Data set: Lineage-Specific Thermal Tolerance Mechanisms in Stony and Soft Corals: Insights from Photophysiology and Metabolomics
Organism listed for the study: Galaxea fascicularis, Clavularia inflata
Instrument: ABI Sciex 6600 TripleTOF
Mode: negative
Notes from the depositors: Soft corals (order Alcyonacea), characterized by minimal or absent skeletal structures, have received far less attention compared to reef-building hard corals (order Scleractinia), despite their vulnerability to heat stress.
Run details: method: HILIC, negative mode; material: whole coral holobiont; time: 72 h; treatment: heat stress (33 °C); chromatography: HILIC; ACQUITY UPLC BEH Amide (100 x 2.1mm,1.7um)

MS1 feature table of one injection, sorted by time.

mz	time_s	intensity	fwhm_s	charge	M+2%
378.226	54	9.6e3	6	-	-
339.117	54	8.8e3	5	-	-
381.262	54	8.1e3	4	-	-
482.092	54	7.6e3	4	-	-
489.051	54	6.7e3	3	-	-
835.456	54	6.2e3	6	-	-
506.059	54	6.0e3	5	-	-
500.064	54	5.9e3	6	-	-
327.986	54	3.6e3	3	-	-
405.126	54	3.4e3	3	-	-
401.120	55	1.7e4	3	-	-
365.096	55	1.6e4	6	-	-
463.035	55	1.5e4	4	-	-
832.454	55	9.5e3	11	-	-
484.089	55	8.5e3	4	-	-
399.010	55	7.7e3	5	-	-
378.230	55	7.7e3	8	-	-
271.045	55	7.5e3	6	-	-
80.666	55	5.0e3	13	-	-
619.223	55	4.9e3	4	-	-
78.675	55	4.7e3	13	-	-
79.361	55	4.5e3	10	-	-
321.242	55	4.0e3	3	-	-
317.087	55	3.6e4	6	1	-
465.034	55	1.8e4	6	-	-
368.131	55	1.4e4	4	-	-
443.175	55	1.2e4	4	-	-
445.174	55	1.1e4	5	-	-
397.015	55	1.1e4	5	-	-
264.091	55	7.0e3	4	-	-
171.137	55	5.3e3	6	-	-
182.824	55	4.5e3	10	-	-
160.841	55	4.2e3	8	-	-
862.478	55	3.6e3	4	-	-
474.034	55	3.3e3	10	-	-
329.142	55	3.2e3	8	-	-
411.138	56	3.7e4	9	-	-
237.971	56	2.6e4	6	-	-
239.969	56	2.5e4	6	-	-
238.752	56	5.7e3	11	-	-
